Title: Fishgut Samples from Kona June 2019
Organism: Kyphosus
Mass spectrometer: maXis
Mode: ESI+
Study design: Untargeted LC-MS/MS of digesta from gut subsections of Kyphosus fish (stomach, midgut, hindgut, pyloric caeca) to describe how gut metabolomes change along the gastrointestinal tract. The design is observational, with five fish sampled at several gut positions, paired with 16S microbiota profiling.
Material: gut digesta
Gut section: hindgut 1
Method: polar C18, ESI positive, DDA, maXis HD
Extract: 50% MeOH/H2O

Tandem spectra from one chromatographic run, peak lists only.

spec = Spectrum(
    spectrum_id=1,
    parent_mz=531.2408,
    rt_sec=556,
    MZ=[184.8901,456.2295,457.2278,458.2484,459.2477,460.2620,461.2686,485.2391,503.2500,507.2795,518.2359,529.2214,529.4136,531.2384],
    intensity=[2,2,2,10,4,7,2,1,2,4,2,7,2,100]
)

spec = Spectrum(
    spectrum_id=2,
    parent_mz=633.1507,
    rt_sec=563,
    MZ=[223.0668,299.0672,358.0686,631.4570,633.1484],
    intensity=[3,2,2,3,100]
)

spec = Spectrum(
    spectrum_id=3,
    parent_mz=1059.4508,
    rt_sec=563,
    MZ=[529.2227,530.2264,531.2374,532.2419,533.2525],
    intensity=[100,37,50,16,10]
)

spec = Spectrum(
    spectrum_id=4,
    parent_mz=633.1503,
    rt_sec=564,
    MZ=[223.0657,286.0137,294.8645,299.0609,301.0600,355.0625,356.0684,357.0677,372.0989,494.4987,630.4495,631.4637,633.1505],
    intensity=[3,1,1,2,2,1,3,4,1,2,2,3,100]
)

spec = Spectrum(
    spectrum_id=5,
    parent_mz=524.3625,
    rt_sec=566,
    MZ=[456.2321,457.2439,524.3612],
    intensity=[18,6,100]
)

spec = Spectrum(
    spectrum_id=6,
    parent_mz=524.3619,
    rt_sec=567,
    MZ=[184.0725,387.2919,441.2151,456.2270,457.2376,486.2048,521.3256,524.3621],
    intensity=[7,5,3,10,3,4,4,100]
)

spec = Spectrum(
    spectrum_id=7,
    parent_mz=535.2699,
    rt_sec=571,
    MZ=[282.2777,435.2487,445.2396,446.2383,459.2527,460.2570,463.2957,507.2798,532.2426,532.3570,532.8593,533.2560,533.3568,535.2710],
    intensity=[7,5,5,4,6,9,4,6,40,34,23,50,9,100]
)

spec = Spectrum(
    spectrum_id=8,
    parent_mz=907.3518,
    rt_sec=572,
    MZ=[146.9829,184.0764,283.0188,305.9825,306.9810,515.1951,627.5353,649.5150,848.6561,907.3505],
    intensity=[1,1,5,2,1,1,1,1,1,100]
)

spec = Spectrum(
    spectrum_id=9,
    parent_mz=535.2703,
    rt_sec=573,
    MZ=[184.8894,282.2809,460.2604,495.2950,507.2824,509.2915,532.2424,532.3623,532.8533,533.2523,533.3613,535.2694],
    intensity=[9,4,8,7,6,4,25,15,5,45,6,100]
)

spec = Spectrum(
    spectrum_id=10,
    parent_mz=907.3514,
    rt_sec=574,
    MZ=[184.0740,283.0189,283.9986,286.9895,305.9793,306.9811,341.3033,515.2011,628.5650,631.2617,649.5196,661.2976,849.6857,907.3486],
    intensity=[1,9,1,1,3,1,1,1,1,1,1,1,1,100]
)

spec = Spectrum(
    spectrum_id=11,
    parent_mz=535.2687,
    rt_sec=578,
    MZ=[184.8904,282.2833,495.2991,496.3065,518.2283,532.2404,532.3653,532.8717,533.2534,535.2692],
    intensity=[4,10,17,6,4,23,5,6,34,100]
)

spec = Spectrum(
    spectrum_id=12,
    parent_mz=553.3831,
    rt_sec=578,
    MZ=[83.0608,105.0685,184.8913,205.1638,213.1593,550.2490,550.6243,551.3518,551.6308,553.3829],
    intensity=[4,2,4,3,3,3,5,4,4,100]
)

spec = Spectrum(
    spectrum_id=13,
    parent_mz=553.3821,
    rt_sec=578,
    MZ=[159.1199,184.8929,205.1591,251.1785,282.2785,550.6278,553.3832],
    intensity=[2,4,4,2,3,11,100]
)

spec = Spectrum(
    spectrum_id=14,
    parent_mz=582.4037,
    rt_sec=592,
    MZ=[145.1003,184.8895,264.2645,278.2843,312.2881,340.3255,368.3539,369.3573,483.2253,511.2115,543.2355,579.4446,580.4487,582.4036],
    intensity=[1,2,2,1,2,2,2,1,1,2,1,2,1,100]
)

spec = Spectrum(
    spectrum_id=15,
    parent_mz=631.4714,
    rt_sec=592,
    MZ=[135.1169,264.2684,289.1771,325.2096,327.2283,328.2336,421.2666,427.3171,548.4293,601.4659,628.4397,629.4532,631.4699],
    intensity=[2,2,9,5,16,5,2,4,3,5,4,31,100]
)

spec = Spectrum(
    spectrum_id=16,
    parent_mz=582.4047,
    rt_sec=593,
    MZ=[346.7901,368.3531,369.3580,455.2269,483.2199,511.2125,527.2068,543.2449,579.4381,580.4588,582.4028],
    intensity=[1,4,1,1,1,1,1,1,1,1,100]
)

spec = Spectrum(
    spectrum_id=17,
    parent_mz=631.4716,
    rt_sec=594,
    MZ=[158.9634,226.9502,250.2515,264.2704,325.2168,327.2298,491.3169,601.4663,628.4404,629.4560,629.5933,631.4689],
    intensity=[5,3,3,5,6,18,5,7,9,71,3,100]
)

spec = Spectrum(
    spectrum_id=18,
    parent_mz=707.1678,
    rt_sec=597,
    MZ=[184.0736,185.0778,223.0658,225.0448,285.0096,355.0731,356.0679,357.0704,373.1028,431.0881,591.4935,707.1671],
    intensity=[49,3,3,2,2,2,3,3,3,2,1,100]
)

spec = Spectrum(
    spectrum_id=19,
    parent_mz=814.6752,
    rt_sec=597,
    MZ=[184.0733,185.0774,252.2680,264.2688,265.2730,282.2817,616.6017,617.6035,634.6116,635.6149,796.6697,797.6726,811.4614,812.4650],
    intensity=[100,8,7,43,5,6,19,8,9,6,5,4,20,9]
)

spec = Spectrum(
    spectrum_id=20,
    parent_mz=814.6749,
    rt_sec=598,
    MZ=[184.0736,185.0770,252.2704,264.2685,265.2727,282.2789,616.6044,617.6022,618.6111,634.6123,635.6191,796.6674,811.4614,812.4691],
    intensity=[100,8,8,48,9,9,21,9,5,11,7,6,19,14]
)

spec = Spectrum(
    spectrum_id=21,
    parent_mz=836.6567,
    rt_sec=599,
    MZ=[146.9808,184.0737,185.0794,264.2697,613.4835,615.4957,642.6247,650.5871,651.5860,774.5762,822.6808,833.6484,834.6564,836.6576],
    intensity=[2,14,3,6,2,10,3,7,3,4,2,4,5,100]
)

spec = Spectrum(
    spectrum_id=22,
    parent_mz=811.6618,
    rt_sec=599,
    MZ=[146.9813,184.0740,185.0772,252.2688,264.2687,265.2715,282.2787,604.6031,616.6049,617.6038,634.6127,635.6167,796.6628,797.6718],
    intensity=[4,100,6,5,40,6,5,5,13,7,11,5,6,3]
)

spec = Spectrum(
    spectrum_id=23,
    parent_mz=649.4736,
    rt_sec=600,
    MZ=[184.8896,264.2701,265.2730,325.2149,344.2284,407.2488,562.4457,563.4467,632.4622,646.4507,647.4642,649.4760],
    intensity=[7,19,7,8,5,10,13,8,6,12,21,100]
)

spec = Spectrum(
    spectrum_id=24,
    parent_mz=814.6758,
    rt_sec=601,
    MZ=[184.0734,185.0755,252.2693,264.2692,265.2720,282.2793,616.6030,617.6060,634.6122,635.6172,796.6637,797.6678,811.4611,812.4633],
    intensity=[100,9,11,53,12,6,19,10,12,6,7,6,25,13]
)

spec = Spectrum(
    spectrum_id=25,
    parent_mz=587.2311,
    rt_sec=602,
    MZ=[483.2219,484.2207,485.2311,511.2135,512.2186,513.2238,514.2310,527.2119,528.2133,529.2336,543.2372,544.2444,545.2560,587.2279],
    intensity=[8,11,7,12,10,8,4,7,8,6,12,5,10,100]
)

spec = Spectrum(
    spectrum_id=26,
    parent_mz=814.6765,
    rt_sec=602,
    MZ=[184.0738,185.0760,252.2695,264.2689,265.2722,282.2788,604.6027,616.6018,617.6052,618.6111,634.6118,635.6187,811.4644,812.4622],
    intensity=[100,7,9,48,9,5,6,16,9,6,10,7,28,16]
)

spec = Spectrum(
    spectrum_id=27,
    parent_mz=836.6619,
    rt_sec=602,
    MZ=[184.0745,226.9534,252.2676,264.2708,613.4814,615.4988,642.6212,650.5827,651.5705,660.6285,774.5848,833.6591,834.6534,836.6600],
    intensity=[14,3,2,9,4,7,3,5,3,2,7,4,3,100]
)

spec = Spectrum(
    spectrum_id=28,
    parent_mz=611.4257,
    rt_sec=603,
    MZ=[90.9776,158.9627,200.9527,415.3162,609.3404,611.4249],
    intensity=[2,2,2,3,9,100]
)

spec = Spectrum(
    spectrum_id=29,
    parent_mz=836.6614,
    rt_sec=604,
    MZ=[184.0746,226.9503,264.2687,583.2489,615.4970,642.6180,650.5776,651.5341,671.4603,774.5711,775.5784,833.6512,834.6618,836.6594],
    intensity=[19,4,11,4,11,4,5,3,3,4,3,4,4,100]
)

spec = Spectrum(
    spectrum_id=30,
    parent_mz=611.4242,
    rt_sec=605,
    MZ=[184.8923,200.9518,415.3166,441.3311,551.4856,609.2806,609.3423,611.4246],
    intensity=[1,1,2,1,1,1,5,100]
)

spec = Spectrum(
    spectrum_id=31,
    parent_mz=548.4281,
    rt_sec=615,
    MZ=[158.9647,216.9228,218.9186,226.9517,320.2161,334.2353,545.2617,545.3540,548.4258],
    intensity=[3,3,4,4,7,8,3,4,100]
)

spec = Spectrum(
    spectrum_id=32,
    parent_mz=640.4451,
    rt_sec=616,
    MZ=[80.9489,145.0603,200.9556,216.9256,237.2238,266.2451,312.2546,341.2076,381.2737,441.3340,570.4163,571.4118,640.4448],
    intensity=[2,1,1,2,2,1,1,2,1,1,3,1,100]
)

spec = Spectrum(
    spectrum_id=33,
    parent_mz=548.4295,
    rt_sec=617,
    MZ=[123.0419,216.9228,320.2196,321.2232,334.2365,335.2298,338.2374,545.2594,546.2510,548.4292],
    intensity=[2,2,6,2,2,2,2,4,3,100]
)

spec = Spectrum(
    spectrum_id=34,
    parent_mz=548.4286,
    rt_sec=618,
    MZ=[226.9505,320.2178,334.2339,545.2579,545.3906,546.2531,546.3664,548.4291],
    intensity=[2,5,5,7,4,3,2,100]
)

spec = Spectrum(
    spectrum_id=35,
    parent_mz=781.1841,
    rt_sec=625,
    MZ=[184.0738,216.9209,226.9539,285.0067,355.0702,356.0721,357.0656,359.0285,361.0236,371.0986,373.1055,778.6141,779.5121,781.1882],
    intensity=[20,5,5,3,7,5,5,3,6,3,3,2,3,100]
)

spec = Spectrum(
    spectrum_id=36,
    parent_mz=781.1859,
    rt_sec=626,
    MZ=[184.0738,216.9217,223.0670,226.9499,285.0088,299.0670,301.0597,355.0702,356.0714,357.0669,359.0226,361.0351,373.0934,781.1860],
    intensity=[15,4,4,4,3,2,3,9,6,7,3,3,2,100]
)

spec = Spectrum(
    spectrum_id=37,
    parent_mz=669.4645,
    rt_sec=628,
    MZ=[158.9649,179.0682,216.9223,226.9547,237.1113,667.4094,667.4823,669.4662],
    intensity=[2,2,2,3,2,2,2,100]
)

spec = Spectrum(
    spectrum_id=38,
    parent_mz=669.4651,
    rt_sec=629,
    MZ=[90.9772,158.9640,200.9525,226.9517,666.4723,667.3481,667.4028,669.4646],
    intensity=[2,1,1,2,1,1,1,100]
)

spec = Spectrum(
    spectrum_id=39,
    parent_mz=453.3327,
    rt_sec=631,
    MZ=[158.9648,184.8891,187.0373,188.0403,205.0463,216.9234,451.2634,453.3341],
    intensity=[5,8,100,11,5,5,10,14]
)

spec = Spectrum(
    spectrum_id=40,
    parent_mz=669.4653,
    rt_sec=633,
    MZ=[158.9642,216.9214,226.9530,532.4719,533.4730,584.4254,669.4651],
    intensity=[1,1,1,1,1,1,100]
)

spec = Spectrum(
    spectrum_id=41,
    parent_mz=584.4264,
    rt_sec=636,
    MZ=[179.0652,209.0797,216.9210,226.9532,342.2109,356.2177,357.2198,482.2091,483.2149,511.2131,527.2104,581.2819,582.2941,584.4240],
    intensity=[6,6,6,5,9,87,25,6,8,13,11,9,5,100]
)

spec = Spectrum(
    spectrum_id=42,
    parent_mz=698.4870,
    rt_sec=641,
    MZ=[158.9641,226.9517,643.5810,695.5010,695.5548,696.5727,698.4847],
    intensity=[4,4,2,3,2,2,100]
)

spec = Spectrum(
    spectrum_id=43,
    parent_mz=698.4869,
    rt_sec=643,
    MZ=[158.9648,200.9524,226.9510,325.2181,642.5644,695.5762,698.4860],
    intensity=[1,1,5,1,1,1,100]
)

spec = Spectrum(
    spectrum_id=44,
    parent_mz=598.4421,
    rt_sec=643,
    MZ=[158.9629,200.9527,226.9518,265.2756,287.1949,356.2178,357.2235,370.2334,598.4420],
    intensity=[2,2,4,2,2,57,13,2,100]
)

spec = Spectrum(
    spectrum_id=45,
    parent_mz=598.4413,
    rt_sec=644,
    MZ=[90.9760,135.0026,158.9634,200.9500,226.9518,287.1988,356.2184,357.2210,598.4428],
    intensity=[4,3,8,3,9,4,83,18,100]
)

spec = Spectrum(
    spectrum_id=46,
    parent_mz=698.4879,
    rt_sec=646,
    MZ=[158.9643,200.9561,216.9235,226.9532,642.5742,695.5709,698.4868],
    intensity=[1,1,1,2,1,1,100]
)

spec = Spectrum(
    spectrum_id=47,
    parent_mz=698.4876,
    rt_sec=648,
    MZ=[158.9670,173.1549,226.9499,698.4866],
    intensity=[1,1,2,100]
)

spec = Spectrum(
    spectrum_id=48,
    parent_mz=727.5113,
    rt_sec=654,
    MZ=[158.9664,164.9226,184.0746,197.0791,216.9221,226.9536,685.4393,686.4380,725.6165,727.5065],
    intensity=[4,3,3,4,8,11,11,4,4,100]
)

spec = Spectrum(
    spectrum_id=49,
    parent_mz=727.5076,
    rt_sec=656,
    MZ=[158.9609,184.0758,226.9536,457.3562,685.4348,686.4369,725.6664,727.5058],
    intensity=[1,2,3,1,2,2,1,100]
)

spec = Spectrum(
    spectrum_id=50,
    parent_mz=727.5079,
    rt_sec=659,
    MZ=[142.9393,158.9661,195.0960,216.9222,218.9214,226.9521,283.1143,353.1534,685.4398,727.5059],
    intensity=[1,1,1,1,1,1,1,1,1,100]
)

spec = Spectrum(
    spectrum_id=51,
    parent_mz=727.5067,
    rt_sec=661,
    MZ=[164.9193,685.4283,727.5074],
    intensity=[1,1,100]
)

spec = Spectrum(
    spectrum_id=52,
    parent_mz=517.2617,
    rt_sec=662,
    MZ=[90.9767,123.0418,197.0814,209.0827,216.9222,449.2008,488.2228,489.2199,515.2325,515.3611,517.2603],
    intensity=[5,7,4,4,5,4,9,5,4,11,100]
)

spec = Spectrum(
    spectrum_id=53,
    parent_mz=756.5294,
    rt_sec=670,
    MZ=[158.9664,226.9506,620.3982,621.3932,688.6205,753.5621,756.5267],
    intensity=[2,5,6,2,5,2,100]
)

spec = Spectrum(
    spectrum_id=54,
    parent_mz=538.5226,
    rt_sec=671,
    MZ=[252.2692,253.2723,264.2689,265.2728,282.2804,535.2739],
    intensity=[13,3,100,19,14,5]
)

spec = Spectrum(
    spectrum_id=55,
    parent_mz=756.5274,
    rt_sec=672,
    MZ=[173.1526,226.9535,295.1488,619.5331,620.3925,621.3942,688.6296,756.5272],
    intensity=[2,1,1,2,3,3,2,100]
)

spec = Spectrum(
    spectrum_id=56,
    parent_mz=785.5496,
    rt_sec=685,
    MZ=[184.0730,197.0785,232.9074,783.4991,783.6878,785.5496],
    intensity=[5,4,9,4,4,100]
)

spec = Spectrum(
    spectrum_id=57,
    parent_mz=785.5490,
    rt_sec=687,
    MZ=[164.9209,184.0714,226.9539,783.4980,785.5507],
    intensity=[5,5,4,12,100]
)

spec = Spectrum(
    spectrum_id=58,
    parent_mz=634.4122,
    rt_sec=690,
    MZ=[90.9779,158.9654,164.9225,226.9525,252.2716,264.2686,282.2810,396.2168,422.1919,631.4742,634.4095],
    intensity=[5,12,15,39,5,24,10,18,6,5,100]
)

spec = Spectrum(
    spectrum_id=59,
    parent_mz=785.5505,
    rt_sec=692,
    MZ=[164.9185,184.0767,232.9082,656.5966,783.5035,785.5490],
    intensity=[4,2,3,2,28,100]
)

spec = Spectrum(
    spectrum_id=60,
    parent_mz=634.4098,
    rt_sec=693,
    MZ=[90.9765,123.0404,158.9653,164.9204,181.0808,226.9522,250.2512,264.2711,265.2706,268.2625,396.2178,397.2220,632.3776,634.4090],
    intensity=[5,4,13,7,5,35,7,19,6,4,27,4,4,100]
)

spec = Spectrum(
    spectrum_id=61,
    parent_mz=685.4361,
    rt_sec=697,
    MZ=[685.4352],
    intensity=[100]
)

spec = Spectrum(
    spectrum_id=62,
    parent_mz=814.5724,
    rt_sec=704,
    MZ=[226.9522,309.1453,811.4561,814.5710],
    intensity=[9,4,9,100]
)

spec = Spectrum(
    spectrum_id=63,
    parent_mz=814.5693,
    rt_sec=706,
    MZ=[158.9643,184.0716,226.9519,309.1658,814.5704],
    intensity=[3,3,3,3,100]
)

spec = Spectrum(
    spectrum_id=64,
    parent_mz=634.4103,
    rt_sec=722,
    MZ=[90.9773,158.9639,226.9516,311.2365,362.9299,396.2172,397.2140,634.4083],
    intensity=[8,24,36,5,4,28,4,100]
)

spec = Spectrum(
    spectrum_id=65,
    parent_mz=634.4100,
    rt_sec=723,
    MZ=[90.9755,123.0407,158.9640,226.9529,362.9332,396.2136,397.2235,634.4107],
    intensity=[8,5,26,62,4,28,5,100]
)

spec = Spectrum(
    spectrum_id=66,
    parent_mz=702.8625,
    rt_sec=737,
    MZ=[90.9769,158.9644,184.0732,226.9516,294.9391,362.9273,634.4084,635.4153,636.4167,637.4081],
    intensity=[5,27,6,100,4,13,57,20,8,3]
)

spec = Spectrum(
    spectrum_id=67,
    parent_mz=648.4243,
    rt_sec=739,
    MZ=[142.9389,164.9197,200.9536,226.9525,330.2375,355.2389,396.2136,408.2143,410.2316,411.2357,412.2327,436.2128,646.4087,648.4241],
    intensity=[1,3,1,2,2,1,2,1,15,4,1,2,3,100]
)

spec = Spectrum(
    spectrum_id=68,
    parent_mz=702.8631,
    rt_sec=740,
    MZ=[90.9766,158.9642,226.9519,227.9552,294.9399,362.9267,430.9132],
    intensity=[5,20,100,4,5,19,8]
)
